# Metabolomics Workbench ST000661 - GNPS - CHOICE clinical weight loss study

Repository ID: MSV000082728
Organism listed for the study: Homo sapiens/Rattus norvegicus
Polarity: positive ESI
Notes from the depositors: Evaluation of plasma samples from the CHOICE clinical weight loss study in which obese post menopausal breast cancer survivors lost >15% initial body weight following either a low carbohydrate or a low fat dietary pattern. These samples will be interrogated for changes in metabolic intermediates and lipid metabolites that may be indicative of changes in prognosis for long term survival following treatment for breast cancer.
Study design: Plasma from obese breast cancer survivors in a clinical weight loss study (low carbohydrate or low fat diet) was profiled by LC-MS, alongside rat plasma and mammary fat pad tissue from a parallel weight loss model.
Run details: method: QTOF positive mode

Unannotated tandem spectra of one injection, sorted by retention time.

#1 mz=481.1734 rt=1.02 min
165.0312 27
195.0414 228
227.0468 30
245.1024 41
313.1242 108
369.0508 34
369.1816 53
425.1125 731
464.1479 25
481.1758 999

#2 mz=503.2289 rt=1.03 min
116.9677 58
149.0383 40
195.0346 212
217.1006 170
297.1329 47
353.1900 66
443.0103 39
443.1971 55
447.1682 169
503.2333 999

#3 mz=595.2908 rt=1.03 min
59.0649 47
195.0370 41
401.1939 399
490.9955 15
535.2281 39
539.2355 79
554.1588 24
577.0829 33
577.3117 24
595.2929 999

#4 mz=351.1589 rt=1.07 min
193.0641 587
203.0845 45
221.0952 138
231.0818 164
233.0617 135
259.0782 164
276.2163 49
277.0846 999
319.2356 53
351.1617 312

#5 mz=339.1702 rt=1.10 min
98.9781 79
129.0697 170
158.9975 96
194.9244 124
227.0435 236
256.9660 999
279.0185 94
283.1093 470
321.2049 156
339.1715 350

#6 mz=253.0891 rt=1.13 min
59.0640 403
88.9378 25
114.9499 24
116.9683 747
134.9775 62
152.9885 35
195.0356 999
253.0893 89

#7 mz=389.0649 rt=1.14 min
114.9524 11
116.9681 315
134.9788 45
152.9886 26
195.0355 999
329.0043 20
371.0532 170
389.0638 44

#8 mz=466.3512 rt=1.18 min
85.0303 57
195.0364 94
230.2428 11
272.2576 37
305.1920 87
466.3517 999

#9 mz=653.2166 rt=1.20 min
59.0644 138
104.1044 90
125.0017 30
166.0602 44
184.0723 447
492.7796 45
542.3174 16
653.2192 999

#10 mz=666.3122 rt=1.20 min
104.1082 33
282.0400 10
367.1928 152
445.1794 9
487.1941 14
503.1832 50
547.2153 31
550.2560 130
606.2861 332
666.3082 999

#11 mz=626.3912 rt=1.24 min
104.1082 35
184.0725 118
550.3277 70
566.3129 12
568.3390 999
626.3947 82

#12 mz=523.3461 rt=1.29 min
86.0983 16
104.1084 39
105.1107 16
124.9999 14
184.0739 113
185.0765 80
186.0777 83
187.0837 31
505.3377 125
523.3488 999

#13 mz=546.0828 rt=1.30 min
104.1080 153
125.0010 159
166.0648 69
184.0735 999
185.0770 215
186.0778 62
527.3361 251
528.3401 110
543.6118 56
544.3427 198

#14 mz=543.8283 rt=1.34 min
104.1082 158
125.0002 104
166.0630 49
184.0738 999
258.1094 45
483.2473 25
484.2541 141
502.3340 48
526.3293 557
543.8264 296

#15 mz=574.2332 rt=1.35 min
135.0206 33
147.0210 22
176.0109 124
204.0417 124
274.0843 20
304.0937 18
323.1795 18
353.1874 28
368.0661 223
574.2328 999

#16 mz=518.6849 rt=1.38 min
124.9980 59
146.9801 405
184.0753 561
195.0345 49
255.0825 112
313.2818 156
455.1898 394
459.2480 999
459.2798 151
502.3248 158

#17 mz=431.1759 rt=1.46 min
116.9685 149
177.0267 30
195.0358 539
223.0502 66
237.0833 999
271.2085 34
279.1162 41
319.0489 68
375.1125 181
431.1743 905

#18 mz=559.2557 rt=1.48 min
215.1416 21
223.0516 65
271.2039 28
279.1143 39
297.1250 48
335.1748 35
353.1883 43
430.0807 69
486.1454 180
542.2067 999

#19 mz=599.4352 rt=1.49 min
104.1078 197
195.0345 10
273.1796 11
375.1983 6
427.0153 6
515.3140 17
558.2620 24
569.3162 9
582.4012 19
599.4395 999

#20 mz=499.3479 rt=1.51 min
87.1037 25
124.9986 33
127.0068 39
184.0739 436
185.0759 299
186.0781 364
187.0807 78
481.3369 70
497.7658 46
499.3505 999

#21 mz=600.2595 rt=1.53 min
59.0652 170
104.1047 15
437.2005 119
459.2577 397
518.3188 384
533.2530 99
559.1750 387
600.2595 999

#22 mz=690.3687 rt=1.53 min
104.1088 15
184.0731 160
478.3289 54
496.3401 999
690.3685 149

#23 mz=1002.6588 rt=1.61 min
184.0743 19
478.3312 20
496.3413 110
507.3678 13
510.3523 11
518.3206 10
599.4358 11
991.6744 145
999.4873 8
1002.6608 999

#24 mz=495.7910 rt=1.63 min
124.9999 20
184.0733 999
258.1125 99
313.2766 115
419.2463 21
419.2596 43
478.3295 859

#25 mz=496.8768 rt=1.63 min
86.0981 70
104.1081 244
125.0000 107
166.0619 35
184.0732 999
258.1085 28
313.2750 64
419.2552 27
478.3286 398
494.7709 39

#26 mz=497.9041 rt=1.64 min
86.0982 72
104.1082 225
105.1109 55
125.0000 123
184.0733 999
185.0762 327
314.2789 55
420.2592 32
479.3320 516
495.7700 50

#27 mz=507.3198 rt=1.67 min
104.1080 174
184.0734 95
195.0601 72
385.1968 58
459.2495 142
462.2791 71
477.7878 129
478.3276 333
496.3399 148
507.3254 999

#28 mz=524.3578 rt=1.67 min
104.1066 13
125.0026 17
184.0733 270
185.0765 134
186.0776 70
321.2150 14
483.1649 9
506.3519 58
506.3841 33
524.3593 999

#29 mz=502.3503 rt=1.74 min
104.1071 72
131.0074 23
161.0198 17
313.2738 41
319.2849 18
399.2466 111
405.3562 50
443.2734 553
461.2912 16
502.3467 999

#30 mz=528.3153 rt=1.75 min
104.1081 123
313.2707 40
339.2871 41
387.2859 70
425.2578 77
431.1856 109
469.2863 341
478.3223 57
504.3374 90
528.3174 999
